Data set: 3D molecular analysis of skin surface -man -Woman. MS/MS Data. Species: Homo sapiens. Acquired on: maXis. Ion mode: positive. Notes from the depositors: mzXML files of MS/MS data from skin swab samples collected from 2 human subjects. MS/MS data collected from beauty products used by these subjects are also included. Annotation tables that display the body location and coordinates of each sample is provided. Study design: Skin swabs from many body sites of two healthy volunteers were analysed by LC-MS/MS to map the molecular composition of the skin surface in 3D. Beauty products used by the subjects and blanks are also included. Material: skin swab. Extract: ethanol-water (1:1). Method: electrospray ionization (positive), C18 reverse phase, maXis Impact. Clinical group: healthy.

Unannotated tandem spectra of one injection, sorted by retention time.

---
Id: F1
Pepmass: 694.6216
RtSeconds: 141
ions:
- [110.0681, 71]
- [160.0878, 75]
- [202.1028, 52]
- [223.0933, 59]
- [345.1313, 57]
- [351.6644, 73]
- [378.1499, 67]
- [389.1091, 53]
- [389.6628, 57]
- [414.0522, 58]
- [490.7360, 71]
- [501.1523, 100]
- [516.7712, 72]
- [517.1151, 57]
- [519.5659, 70]
- [525.1141, 65]
- [574.7511, 56]
- [579.1818, 57]
- [582.6157, 66]
- [633.1214, 80]
- [675.8203, 54]
- [689.3473, 78]

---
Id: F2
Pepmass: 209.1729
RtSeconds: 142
ions:
- [120.0851, 100]
- [120.1527, 17]
- [125.9844, 53]
- [133.0306, 80]
- [142.9824, 64]
- [144.9568, 43]
- [148.8202, 21]
- [153.0960, 84]
- [165.9945, 87]
- [175.0570, 51]
- [179.1056, 70]
- [181.0870, 56]
- [181.1164, 17]
- [194.0565, 70]
- [207.1404, 70]

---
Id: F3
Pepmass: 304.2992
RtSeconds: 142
ions:
- [98.9728, 46]
- [103.0644, 52]
- [115.0498, 58]
- [117.1013, 66]
- [119.0495, 60]
- [132.9756, 43]
- [158.9917, 54]
- [159.0896, 48]
- [179.0204, 51]
- [180.0308, 56]
- [185.0770, 43]
- [185.0960, 55]
- [188.0684, 100]
- [205.0942, 55]
- [214.0503, 54]
- [221.0676, 44]
- [225.0409, 41]
- [228.0478, 55]
- [241.1364, 42]
- [247.0618, 44]
- [268.1551, 46]
- [287.1382, 85]

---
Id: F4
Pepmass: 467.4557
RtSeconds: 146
ions:
- [106.0307, 58]
- [149.0605, 76]
- [150.0607, 69]
- [209.0801, 100]
- [241.1456, 58]
- [251.1211, 73]
- [252.1229, 56]
- [279.1220, 79]
- [281.1502, 79]
- [285.0876, 75]
- [285.1649, 63]
- [298.9980, 65]
- [303.0615, 62]
- [303.1169, 63]
- [368.6672, 86]
- [373.1279, 62]
- [374.2780, 72]
- [391.0064, 59]
- [408.3579, 62]
- [425.0392, 62]
- [436.7199, 63]
- [465.2425, 80]

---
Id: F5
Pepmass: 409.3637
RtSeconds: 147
ions:
- [133.0674, 83]
- [209.0724, 100]
- [209.2536, 71]
- [223.0841, 81]
- [223.1762, 65]
- [232.0740, 78]
- [265.1496, 60]
- [268.9019, 64]
- [272.0665, 57]
- [279.1555, 60]
- [284.0775, 92]
- [323.2249, 68]
- [328.1013, 64]
- [329.1546, 83]
- [332.0382, 76]
- [333.1305, 70]
- [359.2985, 65]
- [380.1254, 73]
- [381.0998, 75]
- [391.1917, 64]
- [395.6832, 60]
- [403.7991, 87]

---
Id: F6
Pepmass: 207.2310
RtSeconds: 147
ions:
- [91.0686, 67]
- [95.0902, 67]
- [107.0515, 67]
- [123.0246, 67]
- [134.0977, 83]
- [141.0238, 36]
- [149.0946, 69]
- [150.1010, 8]
- [153.0222, 59]
- [161.0911, 64]
- [168.0570, 62]
- [169.1240, 86]
- [170.0076, 52]
- [173.0619, 100]
- [187.1565, 73]
- [189.0587, 64]
- [191.1382, 61]

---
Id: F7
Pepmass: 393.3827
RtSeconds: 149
ions:
- [112.0854, 61]
- [129.0696, 76]
- [136.0774, 46]
- [178.1165, 55]
- [180.0924, 58]
- [182.0762, 100]
- [192.0693, 49]
- [209.0863, 57]
- [225.0530, 60]
- [238.1518, 55]
- [249.8189, 48]
- [260.0936, 46]
- [293.2190, 52]
- [295.1448, 52]
- [301.1320, 55]
- [312.0509, 55]
- [321.0359, 50]
- [340.2100, 49]
- [372.1681, 65]
- [373.1668, 64]
- [373.2206, 46]
- [391.6761, 70]

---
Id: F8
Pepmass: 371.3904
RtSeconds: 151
ions:
- [152.0592, 60]
- [165.0580, 51]
- [177.1103, 52]
- [205.0927, 57]
- [223.0578, 67]
- [229.0502, 60]
- [241.0104, 56]
- [251.1578, 57]
- [266.9158, 62]
- [275.1874, 70]
- [275.2304, 46]
- [292.1400, 83]
- [305.0992, 62]
- [333.0042, 29]
- [349.1059, 70]
- [352.1761, 52]
- [354.1693, 33]
- [364.6866, 92]
- [369.1003, 59]
- [369.1391, 100]
- [369.1707, 48]
- [369.2570, 78]

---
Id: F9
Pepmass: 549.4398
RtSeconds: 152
ions:
- [107.9533, 90]
- [145.0914, 90]
- [151.0720, 100]
- [167.0812, 71]
- [175.1207, 72]
- [181.0459, 86]
- [199.0257, 71]
- [199.0510, 64]
- [240.9548, 65]
- [245.0773, 71]
- [256.0758, 72]
- [259.1610, 95]
- [283.1499, 74]
- [293.0488, 79]
- [303.0001, 69]
- [365.2416, 74]
- [397.1501, 65]
- [404.2440, 64]
- [409.1396, 100]
- [468.1468, 64]
- [470.6863, 97]
- [526.9813, 76]

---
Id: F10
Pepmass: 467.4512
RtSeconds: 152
ions:
- [93.0198, 53]
- [120.0789, 65]
- [154.9807, 52]
- [163.0776, 57]
- [188.0700, 47]
- [199.0763, 56]
- [213.1240, 46]
- [234.0826, 53]
- [252.9965, 54]
- [262.1133, 58]
- [281.1422, 100]
- [283.1143, 85]
- [283.1498, 69]
- [286.8383, 65]
- [343.8649, 59]
- [363.2213, 49]
- [384.2108, 53]
- [408.3833, 48]
- [436.8086, 53]
- [438.6695, 61]
- [449.1800, 52]
- [465.1896, 50]

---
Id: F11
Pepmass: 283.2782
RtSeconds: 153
ions:
- [113.0928, 28]
- [131.1443, 33]
- [136.0591, 29]
- [141.0927, 29]
- [151.0353, 28]
- [156.0776, 28]
- [193.9938, 31]
- [195.1012, 31]
- [200.7672, 30]
- [206.0685, 33]
- [211.0944, 29]
- [235.0999, 40]
- [251.0860, 39]
- [264.1985, 34]
- [265.1407, 100]
- [265.2507, 31]
- [266.2693, 28]
- [276.0497, 33]
- [279.7083, 36]
- [280.1411, 31]
- [281.0110, 28]
- [281.1364, 77]

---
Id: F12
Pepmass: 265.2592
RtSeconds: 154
ions:
- [108.0608, 48]
- [111.0432, 57]
- [116.0553, 46]
- [117.0693, 45]
- [129.0676, 49]
- [140.0570, 46]
- [141.0596, 44]
- [147.0803, 46]
- [158.0701, 51]
- [171.1150, 54]
- [173.0963, 49]
- [192.9918, 44]
- [193.0249, 43]
- [193.0850, 100]
- [202.1737, 60]
- [213.1231, 51]
- [217.1156, 51]
- [221.1451, 55]
- [228.0844, 70]
- [229.0652, 47]
- [231.1172, 48]
- [247.0956, 45]

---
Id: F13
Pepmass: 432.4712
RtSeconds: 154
ions:
- [107.0950, 43]
- [116.0639, 33]
- [157.0460, 29]
- [169.0105, 36]
- [182.0795, 38]
- [203.0829, 39]
- [221.1362, 40]
- [241.1092, 29]
- [257.0160, 33]
- [281.1143, 31]
- [300.1526, 30]
- [300.1871, 38]
- [371.2238, 31]
- [386.1437, 39]
- [386.6523, 30]
- [395.1420, 40]
- [397.0944, 34]
- [415.1140, 32]
- [415.2545, 100]
- [415.3005, 40]
- [416.2487, 49]
- [425.2210, 38]

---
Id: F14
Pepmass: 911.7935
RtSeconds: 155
ions:
- [188.1081, 17]
- [205.0556, 18]
- [222.0752, 18]
- [242.0804, 17]
- [287.1281, 17]
- [289.0667, 19]
- [332.0135, 18]
- [381.1550, 18]
- [382.1657, 17]
- [406.3189, 16]
- [467.1889, 100]
- [468.1868, 33]
- [571.1697, 16]
- [579.1669, 16]
- [608.0554, 18]
- [615.2798, 15]
- [643.3315, 19]
- [692.5802, 20]
- [729.6950, 25]
- [764.6665, 17]
- [818.6356, 17]
- [829.7637, 20]

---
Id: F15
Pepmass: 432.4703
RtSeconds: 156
ions:
- [107.0456, 29]
- [113.0716, 34]
- [133.0838, 35]
- [144.0841, 38]
- [177.1125, 38]
- [188.0727, 37]
- [203.0971, 31]
- [221.1392, 32]
- [228.0755, 44]
- [229.0833, 27]
- [263.0290, 31]
- [265.1600, 28]
- [283.7797, 28]
- [284.1855, 27]
- [291.0765, 31]
- [303.0797, 29]
- [327.2881, 28]
- [346.2231, 33]
- [392.0550, 37]
- [415.2521, 100]
- [416.2622, 57]
- [430.2129, 29]

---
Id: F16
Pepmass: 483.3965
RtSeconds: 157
ions:
- [110.0705, 42]
- [137.0591, 100]
- [149.0758, 33]
- [162.0555, 38]
- [163.0677, 38]
- [239.0963, 42]
- [254.1027, 35]
- [257.1409, 49]
- [271.0937, 41]
- [271.1166, 35]
- [283.0973, 46]
- [283.1471, 35]
- [310.1008, 37]
- [315.1200, 44]
- [320.0858, 53]
- [332.0903, 42]
- [383.1902, 37]
- [451.1820, 38]
- [463.1798, 34]
- [475.2310, 39]
- [481.2666, 38]
- [481.4587, 45]

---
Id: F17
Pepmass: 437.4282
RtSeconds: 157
ions:
- [106.0476, 54]
- [107.0540, 90]
- [116.0663, 76]
- [133.0657, 51]
- [137.0616, 59]
- [176.0914, 65]
- [181.0557, 52]
- [199.0766, 59]
- [212.0356, 100]
- [213.0335, 55]
- [221.1307, 56]
- [229.0686, 68]
- [265.1410, 66]
- [267.0854, 63]
- [287.8170, 70]
- [350.1707, 77]
- [352.1432, 69]
- [365.6912, 66]
- [375.0849, 61]
- [404.8170, 62]
- [406.1794, 54]
- [409.4705, 52]

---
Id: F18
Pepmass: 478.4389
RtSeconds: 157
ions:
- [122.0364, 75]
- [126.0318, 60]
- [126.0765, 55]
- [149.0953, 78]
- [151.0356, 54]
- [191.1005, 70]
- [203.0695, 68]
- [210.1247, 60]
- [217.9877, 53]
- [218.1170, 74]
- [233.1250, 55]
- [267.1439, 54]
- [272.0020, 76]
- [273.0794, 55]
- [283.1471, 61]
- [293.1345, 55]
- [295.0975, 64]
- [315.1189, 100]
- [316.1676, 59]
- [344.1755, 53]
- [383.0929, 64]
- [384.1061, 70]

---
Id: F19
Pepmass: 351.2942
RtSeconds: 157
ions:
- [109.0999, 100]
- [112.1006, 51]
- [118.0599, 51]
- [139.0395, 68]
- [147.0468, 72]
- [153.0869, 51]
- [158.1355, 52]
- [164.0042, 69]
- [178.1809, 58]
- [227.0613, 62]
- [235.1254, 60]
- [266.9976, 94]
- [301.1780, 62]
- [305.1025, 74]
- [307.0807, 49]
- [308.0717, 68]
- [313.0371, 55]
- [318.2231, 71]
- [323.2227, 63]
- [334.1714, 49]
- [334.9976, 58]
- [349.1907, 77]

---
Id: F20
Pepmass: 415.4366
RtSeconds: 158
ions:
- [139.0395, 49]
- [145.1396, 51]
- [158.8920, 49]
- [168.0706, 56]
- [227.1662, 51]
- [245.0715, 51]
- [265.0697, 49]
- [281.1516, 51]
- [284.1122, 50]
- [284.1893, 71]
- [298.0953, 54]
- [334.0695, 58]
- [370.9382, 51]
- [371.2180, 66]
- [374.1798, 73]
- [390.1157, 63]
- [398.1864, 51]
- [398.2301, 50]
- [410.7358, 52]
- [413.1064, 100]
- [413.2201, 50]
- [413.2712, 51]

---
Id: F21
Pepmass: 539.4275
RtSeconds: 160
ions:
- [110.0728, 73]
- [153.0551, 98]
- [165.0790, 95]
- [193.0810, 83]
- [202.0359, 78]
- [207.0645, 75]
- [258.0452, 73]
- [268.1503, 77]
- [281.1355, 72]
- [307.1161, 98]
- [309.1402, 100]
- [342.0642, 88]
- [345.1404, 80]
- [372.0857, 97]
- [374.1805, 73]
- [375.1434, 82]
- [377.1463, 90]
- [436.1451, 70]
- [449.0214, 82]
- [478.1992, 72]
- [489.4916, 75]
- [493.2630, 77]

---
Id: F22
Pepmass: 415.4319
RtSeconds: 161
ions:
- [133.0912, 51]
- [156.0210, 47]
- [167.0715, 39]
- [184.0510, 52]
- [187.0841, 43]
- [203.1489, 42]
- [205.0885, 100]
- [211.0607, 51]
- [255.0716, 51]
- [260.1784, 42]
- [274.1629, 38]
- [294.1444, 56]
- [295.2306, 40]
- [309.0301, 43]
- [324.2079, 39]
- [333.1652, 56]
- [351.0693, 37]
- [373.1612, 50]
- [377.1231, 47]
- [391.0642, 43]
- [406.7137, 52]
- [413.2180, 50]

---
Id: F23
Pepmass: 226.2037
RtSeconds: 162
ions:
- [107.0543, 67]
- [110.0750, 83]
- [112.8437, 60]
- [113.9604, 28]
- [135.0750, 100]
- [147.0786, 82]
- [151.0701, 67]
- [151.1093, 77]
- [153.0183, 68]
- [153.0527, 68]
- [161.0568, 77]
- [167.0664, 57]
- [178.0883, 60]
- [178.1308, 78]
- [179.2027, 58]
- [193.0811, 68]
- [199.0013, 53]
- [205.0391, 68]
- [207.0960, 67]
- [209.1174, 68]
- [212.1202, 82]
- [224.0793, 53]

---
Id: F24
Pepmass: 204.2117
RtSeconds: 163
ions:
- [103.9578, 17]
- [113.0191, 14]
- [119.9442, 21]
- [124.1382, 11]
- [128.0505, 20]
- [132.1049, 18]
- [143.1070, 11]
- [143.9987, 16]
- [153.0379, 20]
- [158.1160, 100]
- [159.1182, 11]
- [161.0618, 16]
- [169.0862, 17]
- [169.1225, 9]
- [173.0673, 17]
- [186.1099, 15]
- [187.1113, 16]
- [190.0598, 11]

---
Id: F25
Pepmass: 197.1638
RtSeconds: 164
ions:
- [99.0863, 98]
- [143.0499, 63]
- [152.0597, 100]
- [158.0031, 82]
- [161.1274, 78]
- [163.0629, 41]
- [172.8510, 73]
- [181.0774, 37]
- [195.0991, 67]

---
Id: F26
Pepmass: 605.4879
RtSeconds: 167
ions:
- [157.0488, 74]
- [175.0314, 64]
- [193.9803, 64]
- [210.0987, 68]
- [237.0821, 74]
- [249.1126, 70]
- [251.1179, 68]
- [267.1146, 71]
- [268.1204, 65]
- [289.1147, 67]
- [310.1287, 81]
- [321.2367, 70]
- [337.0255, 65]
- [343.1057, 64]
- [354.2088, 83]
- [396.1005, 91]
- [452.2730, 64]
- [543.2487, 90]
- [544.4599, 75]
- [602.2072, 100]
- [602.3391, 68]
- [603.7219, 96]

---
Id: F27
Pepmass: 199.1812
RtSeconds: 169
ions:
- [89.8728, 79]
- [121.9463, 9]
- [128.9503, 71]
- [157.0139, 62]
- [158.0104, 80]
- [159.9548, 100]
- [172.9684, 73]
- [174.9735, 82]
- [176.9744, 86]
- [181.1226, 59]
- [187.0266, 46]
- [188.0676, 23]
- [197.0883, 95]
- [197.1221, 68]

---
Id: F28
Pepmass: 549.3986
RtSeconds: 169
ions:
- [121.0667, 49]
- [181.0449, 54]
- [188.0785, 52]
- [189.0895, 46]
- [195.9641, 58]
- [219.0996, 52]
- [259.1070, 52]
- [309.1344, 50]
- [323.1502, 61]
- [327.1554, 60]
- [329.1885, 48]
- [348.1591, 45]
- [374.1605, 71]
- [375.1735, 100]
- [387.1305, 51]
- [391.1421, 54]
- [430.6760, 46]
- [437.1546, 71]
- [487.0723, 52]
- [509.7536, 62]
- [519.7170, 47]
- [547.7941, 54]

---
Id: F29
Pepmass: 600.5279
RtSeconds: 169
ions:
- [95.0517, 20]
- [159.0426, 18]
- [159.0802, 18]
- [179.0584, 21]
- [199.0563, 22]
- [213.0858, 21]
- [246.8440, 18]
- [249.1101, 100]
- [250.1131, 51]
- [267.1205, 49]
- [301.1711, 19]
- [309.0679, 19]
- [325.1753, 22]
- [355.2117, 19]
- [405.1920, 18]
- [430.1435, 19]
- [471.6633, 18]
- [475.1789, 18]
- [505.2127, 20]
- [512.1464, 24]
- [563.7809, 24]
- [576.5286, 21]

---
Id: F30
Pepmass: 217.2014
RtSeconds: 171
ions:
- [111.1148, 56]
- [119.0175, 71]
- [129.0506, 74]
- [134.9616, 81]
- [143.0498, 61]
- [146.0690, 73]
- [155.0629, 100]
- [159.0804, 68]
- [161.0919, 34]
- [173.0752, 68]
- [174.0668, 63]
- [181.1201, 71]
- [189.0897, 66]
- [191.1035, 53]
- [193.0007, 90]
- [199.0656, 52]
- [199.0993, 87]
- [209.0533, 74]
- [215.0599, 82]

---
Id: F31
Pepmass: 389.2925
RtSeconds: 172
ions:
- [99.0565, 63]
- [107.0479, 71]
- [131.0513, 69]
- [146.0762, 65]
- [158.0856, 100]
- [163.0399, 77]
- [173.0785, 60]
- [187.1085, 69]
- [207.1358, 60]
- [227.1755, 72]
- [230.0698, 60]
- [258.0737, 68]
- [273.0830, 91]
- [274.1033, 68]
- [278.0310, 69]
- [295.0184, 91]
- [309.1697, 60]
- [320.0897, 83]
- [332.8925, 80]
- [337.1172, 69]
- [338.1740, 62]
- [341.1444, 60]

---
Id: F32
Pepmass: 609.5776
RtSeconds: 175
ions:
- [96.9471, 71]
- [125.0576, 95]
- [160.0707, 80]
- [167.0662, 81]
- [178.0881, 76]
- [181.0424, 71]
- [250.0371, 100]
- [255.0268, 76]
- [266.1109, 80]
- [267.1572, 75]
- [283.1473, 75]
- [283.1808, 76]
- [303.0633, 73]
- [325.2079, 75]
- [367.1694, 88]
- [368.1767, 76]
- [417.1651, 76]
- [435.1728, 88]
- [564.0792, 83]
- [580.7126, 90]
- [604.1197, 83]
- [604.3241, 83]

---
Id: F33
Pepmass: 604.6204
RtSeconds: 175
ions:
- [127.0863, 38]
- [131.0422, 43]
- [157.0964, 43]
- [167.0662, 42]
- [181.0826, 37]
- [220.1231, 41]
- [247.0975, 46]
- [261.0069, 40]
- [319.1576, 52]
- [320.1324, 37]
- [321.1336, 39]
- [325.1003, 41]
- [395.0799, 39]
- [508.9861, 48]
- [529.7454, 45]
- [537.0616, 47]
- [552.2420, 44]
- [552.6770, 39]
- [562.1526, 36]
- [587.3268, 100]
- [590.6035, 45]
- [602.2665, 38]

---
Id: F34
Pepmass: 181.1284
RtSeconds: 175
ions:
- [88.1160, 38]
- [94.0072, 22]
- [100.9108, 21]
- [101.0068, 21]
- [107.0582, 28]
- [108.0343, 30]
- [123.0100, 33]
- [123.0762, 26]
- [125.0554, 32]
- [133.1025, 25]
- [138.0325, 40]
- [140.0456, 25]
- [141.9566, 100]
- [150.0981, 34]
- [155.0679, 29]
- [157.0490, 29]
- [157.9705, 17]
- [159.9625, 28]
- [161.0945, 30]
- [163.0755, 19]
- [165.0942, 32]
- [179.1199, 23]

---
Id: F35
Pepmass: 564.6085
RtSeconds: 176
ions:
- [113.0551, 27]
- [117.0662, 28]
- [130.1055, 29]
- [154.0637, 30]
- [167.0715, 54]
- [177.1114, 35]
- [181.0453, 48]
- [213.1618, 28]
- [215.1156, 30]
- [221.1341, 28]
- [222.1377, 34]
- [307.1512, 43]
- [324.1486, 34]
- [366.2401, 32]
- [374.0343, 31]
- [393.1723, 37]
- [479.1179, 31]
- [514.0541, 28]
- [529.8055, 32]
- [546.9619, 28]
- [547.3315, 100]
- [548.3347, 54]

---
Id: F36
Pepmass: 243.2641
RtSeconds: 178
ions:
- [91.0294, 36]
- [97.0686, 30]
- [116.9774, 28]
- [121.0649, 33]
- [125.0991, 77]
- [135.0752, 27]
- [143.1001, 32]
- [170.9702, 38]
- [171.0977, 100]
- [182.0510, 24]
- [183.0861, 37]
- [188.0218, 27]
- [189.1312, 46]
- [193.1214, 36]
- [197.0776, 28]
- [206.1152, 35]
- [214.0811, 44]
- [215.0809, 25]
- [222.1179, 38]
- [227.0710, 40]
- [227.1220, 41]
- [241.1043, 33]

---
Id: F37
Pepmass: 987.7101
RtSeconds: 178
ions:
- [211.1130, 35]
- [242.0662, 28]
- [249.0350, 40]
- [295.1114, 30]
- [324.0579, 38]
- [343.0996, 31]
- [351.0213, 34]
- [357.1958, 33]
- [409.2061, 35]
- [443.0545, 39]
- [459.1603, 35]
- [476.3567, 31]
- [492.2256, 29]
- [505.1352, 100]
- [517.1589, 28]
- [550.7573, 40]
- [570.2553, 30]
- [702.7962, 39]
- [711.1398, 40]
- [721.2736, 40]
- [910.5555, 32]
- [972.4523, 30]

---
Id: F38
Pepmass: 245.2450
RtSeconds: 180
ions:
- [105.0665, 62]
- [115.0355, 63]
- [119.0111, 72]
- [128.9799, 79]
- [133.0636, 72]
- [134.0202, 63]
- [135.0819, 76]
- [136.9780, 70]
- [171.0994, 100]
- [183.1019, 58]
- [187.1195, 63]
- [189.1149, 79]
- [207.0839, 80]
- [211.1416, 77]
- [212.1316, 79]
- [217.0812, 55]
- [225.1050, 52]
- [225.1497, 68]
- [225.9895, 61]
- [227.1337, 77]
- [228.1274, 72]
- [229.0992, 68]

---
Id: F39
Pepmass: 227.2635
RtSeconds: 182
ions:
- [80.0092, 36]
- [95.0171, 24]
- [109.0627, 31]
- [109.0992, 58]
- [113.0890, 25]
- [127.0750, 67]
- [137.0986, 42]
- [149.0919, 25]
- [151.0457, 28]
- [151.1115, 29]
- [163.0529, 25]
- [167.1488, 24]
- [169.1164, 44]
- [173.1297, 24]
- [183.1102, 40]
- [183.9297, 28]
- [191.1203, 26]
- [191.1458, 24]
- [207.0818, 28]
- [207.1421, 25]
- [209.1555, 100]
- [210.1541, 49]

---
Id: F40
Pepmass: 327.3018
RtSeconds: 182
ions:
- [118.0407, 26]
- [127.0371, 23]
- [131.0492, 35]
- [134.0733, 23]
- [137.0587, 100]
- [142.8192, 23]
- [145.0657, 44]
- [147.1051, 23]
- [163.0731, 30]
- [182.0586, 22]
- [190.0791, 24]
- [193.1512, 26]
- [217.0961, 25]
- [261.1874, 24]
- [273.1031, 31]
- [274.1894, 24]
- [282.0953, 27]
- [283.0976, 23]
- [291.0913, 43]
- [294.0968, 31]
- [295.1307, 64]
- [325.1526, 36]

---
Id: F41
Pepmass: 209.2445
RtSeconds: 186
ions:
- [105.0675, 33]
- [107.0872, 100]
- [108.0696, 15]
- [121.9905, 31]
- [149.1321, 36]
- [163.1114, 28]
- [167.1025, 34]
- [173.0055, 23]
- [175.1004, 50]
- [177.0516, 28]
- [183.0590, 44]
- [191.0735, 33]

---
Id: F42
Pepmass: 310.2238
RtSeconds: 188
ions:
- [145.0347, 92]
- [178.9953, 89]
- [193.1174, 82]
- [197.0499, 76]
- [197.0851, 85]
- [211.0734, 97]
- [230.0554, 100]
- [233.0773, 73]
- [234.1601, 95]
- [237.0892, 89]
- [238.0615, 85]
- [238.0953, 76]
- [241.0921, 94]
- [255.0689, 88]
- [264.0674, 73]
- [274.0712, 79]
- [277.1765, 73]
- [287.0860, 76]
- [288.0781, 76]
- [293.1046, 77]
- [293.1229, 89]
- [301.0791, 85]

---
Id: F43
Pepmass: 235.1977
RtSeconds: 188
ions:
- [91.0636, 77]
- [105.0687, 47]
- [109.0961, 49]
- [109.8978, 53]
- [115.0539, 48]
- [123.0794, 58]
- [125.0936, 48]
- [127.0530, 61]
- [152.0772, 56]
- [156.0511, 50]
- [167.0718, 47]
- [169.1213, 51]
- [173.0607, 63]
- [179.1018, 47]
- [190.0595, 53]
- [192.0570, 47]
- [195.1023, 53]
- [205.0840, 100]
- [215.1263, 50]
- [217.0830, 58]
- [219.1064, 52]
- [233.1624, 47]

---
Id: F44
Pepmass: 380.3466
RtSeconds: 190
ions:
- [120.1037, 19]
- [138.0634, 18]
- [150.0672, 19]
- [152.0822, 23]
- [153.0531, 38]
- [160.0864, 22]
- [166.0909, 18]
- [186.0437, 25]
- [188.1012, 19]
- [199.1267, 19]
- [210.1104, 20]
- [243.1318, 18]
- [247.1401, 33]
- [248.1378, 100]
- [249.1407, 32]
- [254.1515, 19]
- [264.1452, 18]
- [300.2236, 18]
- [328.0970, 19]
- [340.2091, 18]
- [358.1107, 24]
- [363.2236, 28]

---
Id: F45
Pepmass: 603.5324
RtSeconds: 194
ions:
- [107.0476, 72]
- [110.0733, 84]
- [173.0612, 66]
- [181.0481, 76]
- [184.0761, 64]
- [185.0710, 64]
- [209.0560, 66]
- [209.0804, 68]
- [268.9798, 66]
- [285.0976, 66]
- [286.1435, 72]
- [312.1666, 64]
- [323.1128, 96]
- [341.0912, 64]
- [377.1207, 81]
- [415.1559, 100]
- [449.1584, 66]
- [490.1237, 74]
- [506.6707, 73]
- [516.1520, 77]
- [524.9868, 73]
- [560.6377, 76]

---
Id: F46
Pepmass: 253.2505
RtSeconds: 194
ions:
- [105.0343, 78]
- [106.9765, 71]
- [133.0069, 61]
- [145.0735, 83]
- [145.9496, 32]
- [146.1155, 92]
- [163.0307, 64]
- [163.1120, 64]
- [163.1425, 75]
- [174.0678, 73]
- [183.1486, 68]
- [193.0805, 61]
- [195.0667, 44]
- [196.1019, 68]
- [209.1552, 51]
- [211.0964, 71]
- [211.1340, 100]
- [213.0582, 78]
- [217.0910, 83]
- [235.1300, 42]
- [248.9008, 73]
- [251.0332, 51]

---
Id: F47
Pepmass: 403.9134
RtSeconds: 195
ions:
- [102.0660, 32]
- [147.1130, 30]
- [159.0788, 28]
- [165.0824, 35]
- [203.0648, 27]
- [214.0905, 29]
- [232.1250, 47]
- [313.1694, 27]
- [361.1718, 30]
- [373.2206, 32]
- [381.1078, 30]
- [384.2305, 64]
- [384.7390, 36]
- [385.2386, 29]
- [393.2096, 33]
- [393.2524, 27]
- [394.2188, 36]
- [395.2229, 100]
- [395.7216, 36]
- [396.2321, 28]
- [401.1567, 27]
- [401.2683, 29]

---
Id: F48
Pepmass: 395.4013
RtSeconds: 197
ions:
- [136.0721, 42]
- [151.0417, 50]
- [177.1241, 47]
- [196.0353, 37]
- [202.0456, 37]
- [209.1123, 38]
- [225.1512, 41]
- [253.1319, 63]
- [261.0891, 41]
- [279.1655, 37]
- [301.1114, 36]
- [325.0631, 41]
- [341.2424, 36]
- [351.1124, 42]
- [357.1712, 38]
- [370.7649, 41]
- [372.1839, 41]
- [378.1579, 39]
- [384.7374, 47]
- [387.1141, 37]
- [390.2014, 40]
- [393.1869, 100]

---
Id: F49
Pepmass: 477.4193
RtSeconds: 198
ions:
- [119.0858, 26]
- [129.0690, 31]
- [133.0669, 34]
- [145.9380, 29]
- [151.0492, 31]
- [157.0643, 27]
- [171.0857, 30]
- [172.0788, 28]
- [173.0616, 52]
- [191.0831, 26]
- [215.0776, 28]
- [237.0813, 30]
- [259.1031, 32]
- [297.1437, 100]
- [314.8028, 27]
- [322.1570, 34]
- [328.1130, 27]
- [339.1523, 36]
- [363.1761, 28]
- [441.1284, 32]
- [448.7886, 31]
- [460.2809, 31]

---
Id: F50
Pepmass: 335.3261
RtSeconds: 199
ions:
- [112.9907, 59]
- [135.0023, 73]
- [135.0833, 76]
- [143.0823, 75]
- [145.0862, 86]
- [146.9738, 81]
- [183.0634, 66]
- [187.0071, 66]
- [202.0631, 100]
- [223.0936, 86]
- [229.0714, 66]
- [233.1066, 69]
- [257.1360, 68]
- [258.0798, 80]
- [280.1916, 63]
- [285.0589, 64]
- [293.1687, 92]
- [299.0685, 64]
- [300.0707, 68]
- [317.0602, 61]
- [333.1068, 88]
- [333.1688, 66]

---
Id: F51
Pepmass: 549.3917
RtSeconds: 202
ions:
- [153.0524, 48]
- [181.0551, 100]
- [183.1046, 48]
- [245.1128, 42]
- [250.8817, 47]
- [291.0749, 43]
- [295.1238, 40]
- [297.2075, 40]
- [329.0133, 61]
- [337.0887, 43]
- [387.0937, 49]
- [399.0748, 45]
- [439.8952, 39]
- [452.9832, 61]
- [453.1653, 48]
- [458.1817, 41]
- [473.2020, 66]
- [500.6602, 51]
- [509.8068, 44]
- [547.2911, 43]
- [547.7471, 38]
- [547.8868, 42]

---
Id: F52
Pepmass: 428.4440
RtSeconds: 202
ions:
- [101.0583, 77]
- [133.0821, 100]
- [143.1162, 49]
- [177.1070, 63]
- [194.8268, 58]
- [212.1289, 60]
- [217.1283, 52]
- [234.1599, 57]
- [238.1043, 57]
- [243.1526, 69]
- [279.1412, 49]
- [287.1805, 70]
- [304.1115, 51]
- [321.9163, 51]
- [331.7042, 55]
- [353.2213, 49]
- [377.2275, 50]
- [395.2441, 53]
- [395.2812, 65]
- [408.1172, 49]
- [422.9054, 70]
- [426.7483, 52]

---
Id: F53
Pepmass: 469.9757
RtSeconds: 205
ions:
- [117.0913, 31]
- [133.0477, 37]
- [146.0549, 32]
- [177.1136, 42]
- [199.1255, 34]
- [221.1367, 48]
- [260.0515, 39]
- [263.1250, 52]
- [264.7932, 37]
- [265.1689, 31]
- [317.9774, 31]
- [347.1680, 32]
- [372.3918, 38]
- [382.1158, 37]
- [401.1581, 34]
- [402.1191, 34]
- [457.2214, 41]
- [461.2638, 100]
- [461.7749, 65]
- [467.2627, 72]
- [467.3046, 36]
- [468.1728, 34]

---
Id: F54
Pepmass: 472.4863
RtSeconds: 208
ions:
- [91.0709, 54]
- [169.9730, 52]
- [192.0851, 66]
- [205.0803, 64]
- [221.1357, 67]
- [243.1473, 100]
- [252.1484, 62]
- [265.1595, 56]
- [333.1244, 51]
- [335.8210, 58]
- [344.1164, 52]
- [358.1016, 51]
- [371.1607, 51]
- [411.1442, 52]
- [428.7382, 55]
- [431.4702, 57]
- [441.1127, 53]
- [447.2145, 51]
- [459.2452, 51]
- [460.2607, 63]
- [468.7220, 67]
- [470.2469, 90]

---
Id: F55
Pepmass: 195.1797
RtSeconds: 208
ions:
- [111.0374, 100]
- [133.0639, 29]
- [149.9671, 85]
- [162.0589, 73]
- [169.0171, 64]
- [175.1484, 85]
- [177.0893, 64]

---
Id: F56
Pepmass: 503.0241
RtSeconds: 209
ions:
- [106.0437, 63]
- [131.0721, 72]
- [143.0003, 58]
- [214.0703, 51]
- [221.1384, 69]
- [230.1560, 66]
- [241.1210, 59]
- [248.1108, 50]
- [254.9907, 51]
- [264.1237, 61]
- [305.1306, 60]
- [340.2147, 51]
- [351.2140, 50]
- [364.2126, 60]
- [373.2222, 50]
- [431.7389, 51]
- [439.0840, 53]
- [452.2023, 51]
- [470.7101, 51]
- [494.3012, 100]
- [496.2867, 50]
- [500.9388, 64]

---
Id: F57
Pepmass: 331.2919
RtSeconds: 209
ions:
- [136.9061, 58]
- [143.1021, 65]
- [151.0724, 94]
- [166.0731, 59]
- [178.0917, 58]
- [181.0113, 59]
- [181.0595, 57]
- [189.0944, 67]
- [190.0991, 67]
- [213.1108, 57]
- [223.1046, 60]
- [228.0897, 64]
- [236.0680, 71]
- [243.1553, 53]
- [255.1029, 61]
- [271.0929, 63]
- [274.9825, 71]
- [278.1461, 71]
- [285.1085, 59]
- [287.1247, 100]
- [299.2020, 59]
- [313.1504, 58]

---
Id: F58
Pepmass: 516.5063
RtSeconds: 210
ions:
- [102.0675, 39]
- [133.0876, 81]
- [144.0751, 39]
- [145.8555, 40]
- [155.1003, 100]
- [166.0885, 40]
- [168.1051, 44]
- [177.1118, 98]
- [195.1056, 41]
- [199.1267, 63]
- [221.1333, 61]
- [235.1242, 37]
- [243.0498, 44]
- [243.1552, 36]
- [249.1430, 39]
- [298.6789, 35]
- [333.7165, 38]
- [337.0107, 36]
- [353.2104, 42]
- [371.0724, 37]
- [397.2398, 52]
- [498.5454, 58]

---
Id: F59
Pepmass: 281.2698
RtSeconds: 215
ions:
- [115.0524, 65]
- [133.0590, 63]
- [143.9510, 78]
- [151.0726, 68]
- [153.0824, 68]
- [165.0691, 88]
- [184.1081, 62]
- [185.0733, 92]
- [187.9647, 78]
- [194.0837, 82]
- [209.1203, 93]
- [216.0776, 100]
- [217.0263, 80]
- [219.0508, 58]
- [219.0991, 72]
- [220.1005, 82]
- [254.9202, 85]
- [262.1364, 62]
- [263.1216, 58]
- [266.0995, 68]
- [279.1154, 67]
- [279.1618, 80]

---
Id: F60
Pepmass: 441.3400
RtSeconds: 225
ions:
- [131.8582, 64]
- [133.0862, 64]
- [144.0755, 65]
- [146.0924, 74]
- [161.0788, 80]
- [166.0892, 88]
- [184.1125, 81]
- [188.1056, 100]
- [201.0777, 70]
- [209.1221, 64]
- [254.1315, 68]
- [263.0459, 78]
- [291.1318, 64]
- [298.1542, 87]
- [309.1909, 71]
- [333.0710, 65]
- [344.1321, 67]
- [349.2004, 74]
- [356.0871, 88]
- [405.2710, 70]
- [439.2214, 81]
- [439.2849, 70]
